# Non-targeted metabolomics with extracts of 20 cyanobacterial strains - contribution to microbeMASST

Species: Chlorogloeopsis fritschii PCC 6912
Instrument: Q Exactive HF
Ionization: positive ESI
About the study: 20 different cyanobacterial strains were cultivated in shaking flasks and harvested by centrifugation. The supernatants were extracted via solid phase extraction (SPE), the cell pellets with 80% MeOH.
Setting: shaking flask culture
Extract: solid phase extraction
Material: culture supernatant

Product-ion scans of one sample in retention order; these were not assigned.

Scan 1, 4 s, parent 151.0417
abundant at m/z 73.0474 / 91.0577 / 93.0368 / 93.0544 / 95.0860 / 151.0408.
less abundant at m/z 75.0440 / 81.0702 / 109.0647 / 109.1017.

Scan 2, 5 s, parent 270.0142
abundant at m/z 73.0471 / 267.9975.
less abundant at m/z 74.0507 / 75.0438 / 91.0573 / 126.1552 / 159.0999 / 231.9986.

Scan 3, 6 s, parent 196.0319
abundant at m/z 90.2038 / 90.8486 / 122.9507 / 196.0327.

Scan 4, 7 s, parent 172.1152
abundant at m/z 73.0474 / 91.0579 / 172.1152.
low abundance at m/z 72.0451 / 75.0267 / 89.0713 / 90.0746.

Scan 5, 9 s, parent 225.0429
abundant at m/z 225.0426.
low abundance at m/z 73.0474 / 75.0441 / 91.0583 / 93.0545 / 207.0328 / 209.0112 / 209.0311 / 211.0079.

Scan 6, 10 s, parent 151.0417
abundant at m/z 81.0705 / 91.0577 / 95.0860 / 151.0422.
less abundant at m/z 67.0549 / 73.0472 / 75.0444 / 93.0372 / 93.0549 / 109.1017.

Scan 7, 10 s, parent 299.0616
abundant at m/z 268.9972 / 285.0282.
less abundant at m/z 73.0474 / 91.0580 / 267.0134 / 283.0495.

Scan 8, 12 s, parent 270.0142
abundant at m/z 53.9111 / 73.0469 / 91.0576 / 93.0538 / 255.9605 / 267.9980.

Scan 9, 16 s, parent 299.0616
abundant at m/z 219.8432 / 268.9968 / 285.0277.
less abundant at m/z 73.0474 / 91.0578 / 219.8649 / 281.2165.

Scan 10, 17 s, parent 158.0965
abundant at m/z 125.0027 / 158.0965.
less abundant at m/z 55.9351 / 97.0080 / 106.9923 / 128.9510 / 146.9613.
low abundance at m/z 72.0815 / 72.9378 / 78.9976.

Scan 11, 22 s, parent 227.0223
abundant at m/z 82.0117 / 100.0429 / 190.9840 / 210.9892.

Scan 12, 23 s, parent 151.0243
abundant at m/z 81.0704 / 95.0861 / 105.0705 / 109.0654 / 109.1015 / 117.9661 / 151.0244.
less abundant at m/z 67.0551 / 93.0548 / 123.0810.

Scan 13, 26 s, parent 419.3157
abundant at m/z 57.0705 / 71.0862 / 85.1020 / 149.0233.
low abundance at m/z 80.0729 / 157.8615 / 167.0337 / 279.6968.

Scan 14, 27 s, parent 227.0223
abundant at m/z 227.0186.
less abundant at m/z 69.0705 / 83.0860 / 86.0969 / 97.1018 / 203.0095 / 216.8915.
low abundance at m/z 131.0878 / 136.0676.

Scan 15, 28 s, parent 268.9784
abundant at m/z 268.9780.
low abundance at m/z 50.0393 / 88.9120 / 91.0575 / 224.9508 / 267.0020.

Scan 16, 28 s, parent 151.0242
abundant at m/z 67.0549 / 81.0704 / 95.0858 / 105.0702 / 107.0854 / 109.1014 / 123.0805 / 151.0243.
less abundant at m/z 95.0496 / 133.0633.

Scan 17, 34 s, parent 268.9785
abundant at m/z 268.9778.
low abundance at m/z 57.0705 / 126.9448 / 266.9985.

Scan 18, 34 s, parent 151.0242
abundant at m/z 81.0702 / 95.0863 / 105.0704 / 151.0244.
less abundant at m/z 67.9925 / 68.9185 / 95.0499 / 109.0647 / 117.9670.

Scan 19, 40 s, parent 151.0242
abundant at m/z 81.0706 / 95.0858 / 105.0697 / 109.0651 / 117.9663 / 123.0804 / 151.0241.
less abundant at m/z 107.0851 / 109.1011 / 128.0200.

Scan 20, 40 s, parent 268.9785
abundant at m/z 268.9780.
low abundance at m/z 74.0330 / 76.8773 / 76.9650 / 92.9069 / 100.9898 / 224.2053 / 253.9560 / 266.9980.

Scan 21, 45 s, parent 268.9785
abundant at m/z 268.9778.
low abundance at m/z 57.0371 / 126.0051 / 179.9510 / 212.1712 / 224.9567 / 266.9994.

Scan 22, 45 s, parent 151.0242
abundant at m/z 81.0704 / 95.0495 / 95.0860 / 123.0809 / 151.0245.
less abundant at m/z 61.9827 / 73.0477 / 75.0272 / 107.0858 / 117.9665.

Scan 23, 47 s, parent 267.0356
abundant at m/z 91.0578 / 149.0047 / 209.2450 / 224.2114 / 252.9502 / 253.9536.

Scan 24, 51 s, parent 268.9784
abundant at m/z 217.0228 / 268.9778.
less abundant at m/z 132.9870.

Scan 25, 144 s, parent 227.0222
abundant at m/z 86.0970.
less abundant at m/z 218.1419 / 227.0188.
low abundance at m/z 70.0659 / 133.0997 / 155.1995 / 210.9910 / 213.1686.

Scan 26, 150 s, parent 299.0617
abundant at m/z 299.0620.
less abundant at m/z 84.0813 / 283.0265 / 285.0281.
low abundance at m/z 60.0450 / 70.0656 / 73.0473 / 86.0968 / 268.9983 / 281.0522.

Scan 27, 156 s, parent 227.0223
abundant at m/z 86.0970.
less abundant at m/z 218.7877.
low abundance at m/z 69.0703 / 70.0660 / 138.0466 / 177.1636 / 181.1314.

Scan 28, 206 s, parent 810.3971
abundant at m/z 810.3958.
less abundant at m/z 217.2722 / 739.3641.
low abundance at m/z 463.2282 / 550.2574 / 594.2900 / 596.2640 / 640.2899 / 693.3569 / 766.3730.

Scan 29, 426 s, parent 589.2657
abundant at m/z 259.1439 / 313.1177 / 316.1179.
less abundant at m/z 229.0974 / 241.1098 / 242.1177 / 244.1205 / 257.1284 / 269.1278 / 315.1338.

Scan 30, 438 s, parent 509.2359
abundant at m/z 203.0523 / 331.1880.
less abundant at m/z 333.2035 / 349.1945.
low abundance at m/z 58.8888 / 74.0970 / 119.8708 / 198.7764 / 303.3360 / 463.9501.

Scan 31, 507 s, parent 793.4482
abundant at m/z 229.1336 / 257.1283 / 271.1439 / 289.1546 / 299.1388 / 317.1494.
less abundant at m/z 216.7544 / 255.1490.
low abundance at m/z 152.0708 / 279.2313.

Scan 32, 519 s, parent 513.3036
abundant at m/z 203.0523 / 333.1739 / 513.3085.
less abundant at m/z 333.2393 / 351.1832 / 495.2917.
low abundance at m/z 95.0862 / 126.9813 / 153.8346 / 163.9561.

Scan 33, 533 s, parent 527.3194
abundant at m/z 527.3198.
less abundant at m/z 203.0528 / 347.2538.
low abundance at m/z 216.9481 / 216.9736 / 244.8562 / 303.3349 / 365.2656 / 509.3077.

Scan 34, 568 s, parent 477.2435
abundant at m/z 203.0526.
less abundant at m/z 299.1971.
low abundance at m/z 201.0368 / 211.2276.

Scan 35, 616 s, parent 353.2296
abundant at m/z 353.2318.
less abundant at m/z 335.1885.
low abundance at m/z 53.0587 / 79.0550 / 93.0697 / 117.1315 / 174.9894 / 206.0002 / 303.3399 / 317.1760.

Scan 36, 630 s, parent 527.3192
abundant at m/z 483.3293.
less abundant at m/z 203.0523 / 527.3198.
low abundance at m/z 145.9517 / 223.8090 / 239.0023 / 509.3037.

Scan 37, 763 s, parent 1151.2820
abundant at m/z 1151.2823.
less abundant at m/z 91.0578 / 285.0083.
low abundance at m/z 167.0562 / 287.0069 / 299.0594 / 356.0716 / 357.0701 / 360.0310 / 361.0278.

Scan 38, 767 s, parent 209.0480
abundant at m/z 81.0704 / 165.1284 / 191.1444 / 200.8960 / 209.0484.

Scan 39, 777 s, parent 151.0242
abundant at m/z 81.0704 / 95.0860 / 105.0703 / 109.0650 / 109.1012 / 123.0804 / 128.0191 / 151.0244.
less abundant at m/z 100.0249.

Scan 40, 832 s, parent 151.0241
abundant at m/z 95.0861 / 100.0247 / 105.0701 / 109.0654 / 123.0812 / 128.0191 / 151.0242.
less abundant at m/z 123.0447 / 137.0867 / 146.0299.

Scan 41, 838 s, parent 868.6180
abundant at m/z 74.0971.
low abundance at m/z 123.0450 / 303.3134 / 636.5196 / 701.4584.

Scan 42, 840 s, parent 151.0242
abundant at m/z 81.0704 / 93.0701 / 95.0491 / 95.0859 / 105.0699 / 107.0858 / 109.0648 / 123.0802 / 128.0192 / 151.0239.

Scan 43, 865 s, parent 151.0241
abundant at m/z 81.0703 / 85.0566 / 95.0861 / 100.0250 / 105.0698 / 109.0647 / 109.1014 / 123.0803 / 128.0189 / 151.0240.

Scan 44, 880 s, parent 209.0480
abundant at m/z 73.2352 / 86.2115 / 163.5985 / 209.0473.

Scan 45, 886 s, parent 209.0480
abundant at m/z 61.9828 / 81.0705 / 131.0139 / 160.9247 / 209.0484.

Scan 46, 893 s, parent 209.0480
abundant at m/z 69.0706 / 135.0641 / 171.1931 / 203.9403 / 209.0469.

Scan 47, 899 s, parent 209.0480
abundant at m/z 128.9380 / 182.1571 / 203.9371.

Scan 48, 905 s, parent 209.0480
abundant at m/z 109.1017 / 207.0342 / 209.0475.

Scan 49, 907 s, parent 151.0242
abundant at m/z 73.0250 / 93.0704 / 95.0860 / 98.0078 / 105.0700 / 109.1016 / 123.0801 / 128.0200 / 146.0299 / 151.0242.

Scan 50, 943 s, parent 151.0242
abundant at m/z 95.0859 / 109.0649 / 109.9033 / 117.9665 / 128.0195 / 151.0250.
less abundant at m/z 55.0485 / 93.0703 / 100.0253 / 105.0706.

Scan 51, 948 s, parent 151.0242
abundant at m/z 100.0248 / 109.0648 / 109.1015 / 128.0198 / 146.0301 / 151.0245.
less abundant at m/z 79.0551 / 81.0703 / 127.9144 / 140.9830.

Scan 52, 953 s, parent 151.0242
abundant at m/z 95.0860 / 100.0242 / 109.0650 / 116.9661 / 117.9667 / 128.0195 / 146.0291 / 151.0242.
less abundant at m/z 81.0704 / 123.1162.

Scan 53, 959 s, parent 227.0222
abundant at m/z 86.0970 / 227.0210.
less abundant at m/z 69.0705 / 113.9639 / 137.9416.

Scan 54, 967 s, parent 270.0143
abundant at m/z 91.0584 / 109.1316 / 211.0723.

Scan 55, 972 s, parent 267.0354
abundant at m/z 73.0474 / 91.0579 / 229.0015.
less abundant at m/z 227.0224 / 252.9829 / 265.0195 / 267.0348.
low abundance at m/z 211.0274 / 217.8782 / 247.0120.

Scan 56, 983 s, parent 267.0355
abundant at m/z 73.0474 / 91.0578 / 229.0014.
less abundant at m/z 227.0224 / 252.9832 / 265.0194 / 267.0355.
low abundance at m/z 211.0271 / 225.0425 / 251.0053.

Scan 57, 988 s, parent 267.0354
abundant at m/z 73.0474 / 91.0578 / 229.0017.
less abundant at m/z 227.0222 / 252.9832 / 265.0194 / 267.0351.
low abundance at m/z 211.0271 / 247.0128 / 251.0047.

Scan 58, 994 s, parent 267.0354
abundant at m/z 73.0474 / 91.0578 / 229.0014.
less abundant at m/z 227.0222 / 252.9832 / 265.0191 / 267.0352.
low abundance at m/z 211.0285 / 247.0121 / 251.0047.

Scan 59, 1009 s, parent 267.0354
abundant at m/z 73.0474 / 91.0579 / 229.0014.
less abundant at m/z 252.9831 / 265.0200 / 267.0345.
low abundance at m/z 192.9830 / 227.0218 / 247.0117 / 251.0053.

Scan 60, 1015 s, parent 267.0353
abundant at m/z 73.0474 / 91.0579 / 229.0012.
less abundant at m/z 252.9833 / 265.0204 / 267.0354.
low abundance at m/z 225.0431 / 227.0225 / 247.0117 / 251.0048.

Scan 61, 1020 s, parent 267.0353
abundant at m/z 73.0474 / 91.0578 / 229.0014.
less abundant at m/z 252.9836 / 265.0191 / 267.0351.
low abundance at m/z 211.0268 / 225.0430 / 227.0220 / 251.0049.

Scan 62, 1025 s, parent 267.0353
abundant at m/z 73.0474 / 91.0578 / 229.0012.
less abundant at m/z 227.0219 / 252.9837 / 265.0197 / 267.0349.
low abundance at m/z 211.0269 / 247.0116 / 251.0050.

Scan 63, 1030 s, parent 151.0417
abundant at m/z 75.0440 / 81.0706 / 91.0577 / 93.0550 / 95.0858 / 105.0701 / 109.0651 / 123.0804 / 151.0420.
less abundant at m/z 129.9673.

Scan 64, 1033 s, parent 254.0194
abundant at m/z 73.0475 / 91.0578 / 230.0012.
less abundant at m/z 202.0497 / 218.0936 / 226.0405 / 228.0203.

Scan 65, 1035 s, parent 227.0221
abundant at m/z 51.5084 / 60.9082 / 66.6999 / 69.2887 / 76.5413 / 99.4740 / 104.1703 / 164.3631 / 197.2470 / 221.4448.

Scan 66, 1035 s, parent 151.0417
abundant at m/z 75.0265 / 81.0703 / 91.0580 / 93.0547 / 95.0337 / 95.0857 / 109.0653 / 109.1014 / 123.0805 / 151.0416.

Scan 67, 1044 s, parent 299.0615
abundant at m/z 268.9971 / 285.0278.
less abundant at m/z 73.0474 / 94.0274 / 130.0724 / 164.0094.

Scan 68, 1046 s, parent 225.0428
abundant at m/z 225.0425.
low abundance at m/z 73.0472 / 75.0440 / 91.0576 / 93.0546 / 207.0330 / 209.0110 / 209.0301 / 211.0084.

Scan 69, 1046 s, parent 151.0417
abundant at m/z 73.0474 / 75.0443 / 81.0705 / 91.0577 / 93.0546 / 95.0860 / 109.0651 / 109.1014 / 151.0417.
less abundant at m/z 133.0659.

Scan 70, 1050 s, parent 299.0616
abundant at m/z 285.0283.
less abundant at m/z 73.0474 / 91.0577 / 173.1645 / 204.9659 / 225.0426.

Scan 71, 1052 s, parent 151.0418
abundant at m/z 67.0548 / 73.0473 / 75.0441 / 81.0705 / 91.0578 / 93.0373 / 93.0547 / 95.0860 / 109.0651 / 151.0412.

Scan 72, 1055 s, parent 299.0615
abundant at m/z 268.9965 / 285.0293.
less abundant at m/z 73.0474 / 83.9589 / 91.0576 / 227.0416.

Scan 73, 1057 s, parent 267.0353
abundant at m/z 73.0474 / 91.0579 / 229.0015.
less abundant at m/z 227.0224 / 252.9831 / 265.0195 / 267.0352.
low abundance at m/z 240.9469 / 247.0128 / 251.0049.

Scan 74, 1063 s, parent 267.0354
abundant at m/z 73.0474 / 91.0578 / 229.0014.
less abundant at m/z 227.0222 / 252.9831 / 265.0202 / 267.0349.
low abundance at m/z 225.0427 / 240.9462 / 251.0040.

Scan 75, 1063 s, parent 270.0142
abundant at m/z 73.0470 / 83.8687 / 91.0570 / 225.0418 / 267.9986.

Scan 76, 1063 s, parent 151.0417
abundant at m/z 73.0474 / 75.0440 / 81.0704 / 91.0577 / 93.0548 / 95.0857 / 109.0649 / 109.1012 / 151.0417.
less abundant at m/z 93.0370.

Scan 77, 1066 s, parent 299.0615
abundant at m/z 91.0572 / 268.9966 / 285.0292.
less abundant at m/z 73.0473.

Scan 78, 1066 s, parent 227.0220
abundant at m/z 69.0707 / 83.0862 / 112.1428 / 160.8681 / 182.9813.

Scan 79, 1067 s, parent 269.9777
abundant at m/z 269.9766.
low abundance at m/z 73.0471 / 91.0574 / 255.9617 / 267.9980.

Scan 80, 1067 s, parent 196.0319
abundant at m/z 53.7579 / 57.0032 / 77.4264 / 78.2158 / 83.5299 / 91.4104 / 95.0328 / 95.5644.

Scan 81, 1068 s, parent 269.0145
abundant at m/z 73.0474 / 91.0578 / 93.0545 / 230.9959 / 254.9562 / 266.9946.
less abundant at m/z 75.0436 / 228.9978 / 253.9514 / 254.9819.

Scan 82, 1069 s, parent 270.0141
abundant at m/z 61.9339 / 73.0471 / 91.0574 / 220.2339 / 222.1903 / 255.9586 / 259.1401 / 267.9973.

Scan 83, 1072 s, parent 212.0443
abundant at m/z 65.0571 / 207.1605.

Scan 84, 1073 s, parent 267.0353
abundant at m/z 73.0474 / 91.0578 / 229.0014.
less abundant at m/z 227.0223 / 252.9832 / 265.0193 / 267.0354.
low abundance at m/z 225.0421 / 240.9470 / 251.0046.

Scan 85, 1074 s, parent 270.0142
abundant at m/z 73.0470 / 91.0574 / 92.0567 / 148.1629 / 178.0368 / 208.1024 / 253.2693 / 267.9976.

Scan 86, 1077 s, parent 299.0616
abundant at m/z 268.9980 / 285.0277.
less abundant at m/z 73.0474 / 91.0582.

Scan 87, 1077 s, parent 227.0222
abundant at m/z 55.2669 / 90.2734 / 92.5550 / 220.7808.

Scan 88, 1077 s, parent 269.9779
abundant at m/z 269.9768.
low abundance at m/z 73.0471 / 81.8877 / 83.1179 / 91.0574 / 93.0545 / 221.1562 / 221.1776 / 255.9620 / 267.9994.

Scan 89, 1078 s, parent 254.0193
abundant at m/z 73.0474 / 91.0579 / 229.0012 / 230.0023.
less abundant at m/z 74.0467 / 74.0508 / 92.0568 / 226.0425 / 252.0038 / 254.0177.

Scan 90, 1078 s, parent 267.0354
abundant at m/z 73.0474 / 91.0578 / 229.0015.
less abundant at m/z 227.0220 / 252.9832 / 265.0194 / 267.0348.
low abundance at m/z 225.0423 / 240.9472 / 251.0045.

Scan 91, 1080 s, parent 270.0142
abundant at m/z 73.0471 / 91.0572 / 267.9973.
